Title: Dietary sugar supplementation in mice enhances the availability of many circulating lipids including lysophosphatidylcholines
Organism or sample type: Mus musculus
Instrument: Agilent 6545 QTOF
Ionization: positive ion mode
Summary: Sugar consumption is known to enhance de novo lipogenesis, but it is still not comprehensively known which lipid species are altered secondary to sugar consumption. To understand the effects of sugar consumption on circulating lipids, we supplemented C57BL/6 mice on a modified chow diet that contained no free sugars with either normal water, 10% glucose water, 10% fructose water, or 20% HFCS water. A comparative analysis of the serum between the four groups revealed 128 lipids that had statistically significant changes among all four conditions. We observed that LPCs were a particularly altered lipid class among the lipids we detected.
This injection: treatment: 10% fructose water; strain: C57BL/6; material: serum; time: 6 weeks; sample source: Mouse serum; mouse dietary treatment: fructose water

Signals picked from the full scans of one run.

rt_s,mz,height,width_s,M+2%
1492,257.3,3.3e2,8,-
1492,445.4,3.0e2,4,-
1493,968.9,5.5e2,7,-
1493,478.4,5.1e2,95,-
1493,526.4,3.1e2,4,-
1494,714.6,4.3e2,16,-
1494,1035.0,4.3e2,4,-
1495,971.9,6.9e2,6,-
1495,970.9,6.9e2,6,-
1495,924.8,6.8e2,6,-
1495,1041.0,4.6e2,5,-
1495,1034.0,4.1e2,5,-
1495,849.5,2.8e2,5,-
1495,284.3,5.9e2,49,-
1495,864.5,3.3e2,20,-
1496,977.0,1.8e3,5,24
1496,283.3,1.5e3,45,-
1496,593.6,5.8e2,5,-
1496,901.9,3.0e2,2,-
1496,591.6,3.0e2,3,-
1496,1003.0,1.7e3,6,29
1496,1015.0,1.6e3,6,-
1496,923.8,8.4e2,5,-
1496,897.8,7.9e2,5,-
1496,239.2,4.2e2,11,-
1496,875.8,4.2e2,4,-
1496,949.9,3.2e2,7,-
1496,1352.2,3.1e2,2,-
1497,619.6,7.5e2,5,-
1497,1029.0,6.0e2,6,-
1497,866.9,5.5e2,3,-
1497,671.7,5.4e2,4,-
1497,936.9,3.9e2,4,-
1497,1048.0,3.4e2,3,-
1497,1020.9,3.6e2,4,-
1497,1340.2,2.8e2,3,-
1498,1059.0,3.1e2,4,-
1498,515.4,1.0e3,14,-
1499,656.6,3.7e2,5,-
1499,1021.9,3.5e2,4,-
1499,744.5,3.1e2,4,-
1499,438.4,2.7e2,5,-
1499,239.2,4.1e2,2,-
1500,906.9,4.8e2,5,-
1501,936.6,3.9e2,64,-
1501,980.6,3.0e2,4,-
1502,696.7,9.5e2,8,-
1502,907.9,3.8e2,3,-
1502,932.9,3.4e2,4,-
1502,526.4,3.3e2,9,-
1504,722.5,3.0e2,2,-
1504,678.5,2.8e2,3,-
1504,862.9,9.5e2,4,-
1505,515.4,1.1e3,15,-
1505,529.4,5.9e2,17,-
1505,766.5,2.9e2,5,-
1506,972.9,1.1e3,6,-
1507,1043.0,8.5e2,6,-
1507,952.6,3.0e2,4,-
1507,1031.0,1.0e3,5,-
1507,1005.0,9.9e2,5,-
1507,239.2,4.8e2,9,-
1507,951.9,4.5e2,5,-
1508,678.5,2.9e2,5,-
1508,670.7,1.2e3,6,-
1508,925.9,4.5e2,4,-
1509,1195.1,8.3e2,5,-
1510,908.6,3.2e2,5,-
1511,700.4,3.5e2,16,-
1511,438.4,3.7e2,11,-
1511,980.6,3.0e2,6,-
1512,488.4,2.8e2,2,-
1512,722.5,2.8e2,4,-
1512,805.5,3.3e2,4,-
1512,766.5,3.1e2,9,-
1516,482.4,3.4e2,14,-
1516,744.5,3.2e2,8,-
1518,239.2,5.2e2,27,-
1519,515.4,1.2e3,8,-
1519,974.9,1.0e3,5,-
1519,1045.0,6.8e2,6,-
1519,948.9,5.7e2,5,-
1519,526.4,3.1e2,8,-
1520,502.4,5.8e2,48,-
1520,1019.0,5.0e2,4,-
1520,952.6,3.1e2,7,-
1522,1264.2,1.0e3,5,-
1522,836.6,3.3e2,7,-
1522,980.6,2.9e2,11,-
1522,849.5,2.9e2,7,-
1523,744.5,3.2e2,3,-
1524,1263.2,8.8e2,6,-
1524,722.5,3.1e2,16,-
1524,908.6,2.9e2,13,-
1524,864.5,2.9e2,3,-
1525,529.4,7.1e2,56,-
1525,515.4,1.5e3,6,-
1528,257.2,2.9e2,11,-
1529,700.4,3.4e2,10,-
1531,482.4,3.3e2,12,-
1531,893.5,3.0e2,4,-
1534,765.6,4.4e2,125,-
1535,473.4,4.7e2,35,-
1535,672.4,3.8e2,22,-
1536,1331.3,2.9e2,4,-
1536,515.4,1.1e3,5,-
1536,836.6,2.9e2,11,-
1537,864.5,3.2e2,5,-
1537,678.5,2.9e2,4,-
1537,239.2,4.6e2,6,-
1539,744.5,2.9e2,4,-
1540,515.4,1.1e3,7,-
1543,283.3,1.3e3,22,-
1545,370.4,3.6e2,7,-
1547,792.6,4.6e2,72,-
1549,908.6,3.4e2,9,-
1550,864.5,3.1e2,8,-
1550,820.5,2.7e2,4,-
1551,744.5,3.2e2,7,-
1553,515.4,1.3e3,21,-
1554,526.4,3.2e2,10,-
1555,283.3,9.0e2,3,-
1558,722.5,3.8e2,8,-
1558,482.4,3.1e2,10,-
1558,617.5,2.8e2,4,-
1560,283.3,1.1e3,7,-
1563,864.5,2.9e2,4,-
1567,792.6,4.3e2,20,-
1567,980.6,3.1e2,17,-
1568,744.5,3.1e2,13,-
1568,908.6,2.8e2,3,-
1568,283.3,9.9e2,7,-
1568,672.4,3.8e2,11,-
1569,952.6,3.0e2,5,-
1570,864.5,3.3e2,4,-
1570,515.4,1.2e3,2,-
1573,283.3,8.9e2,2,-
1573,836.6,3.6e2,10,-
1573,488.4,3.5e2,46,-
1574,515.4,1.4e3,6,-
1574,700.4,3.1e2,12,-
1575,239.2,5.6e2,35,-
1575,530.4,2.7e2,5,-
1576,820.5,3.0e2,6,-
1577,283.3,1.0e3,5,-
1577,482.4,3.3e2,4,-
1578,529.4,7.4e2,13,-
1579,849.5,3.4e2,5,-
1580,700.4,3.2e2,9,-
1580,952.6,2.9e2,4,-
1581,836.6,3.3e2,12,-
1581,864.5,3.2e2,10,-
1581,936.6,3.5e2,11,-
1582,526.4,3.0e2,9,-
1583,515.4,1.4e3,9,-
1583,529.4,7.8e2,4,-
1584,283.3,1.1e3,13,-
1584,478.4,4.5e2,29,-
1587,515.4,1.1e3,2,-
1588,369.4,9.4e2,4,-
1593,284.3,4.0e2,27,-
1594,908.6,2.8e2,4,-
1595,761.5,3.3e2,9,-
1597,515.4,1.2e3,10,-
1597,672.4,4.0e2,4,-
1598,283.3,1.1e3,8,-
1599,656.4,3.1e2,5,-
1600,478.4,3.4e2,4,-
1602,936.6,4.3e2,15,-
1602,908.6,3.3e2,4,-
1602,526.4,3.1e2,11,-
1602,700.4,3.0e2,3,-
1603,678.5,3.2e2,5,-
1604,283.3,1.1e3,9,-
1607,744.5,3.4e2,3,-
1607,488.4,3.3e2,16,-
1614,864.5,2.9e2,9,-
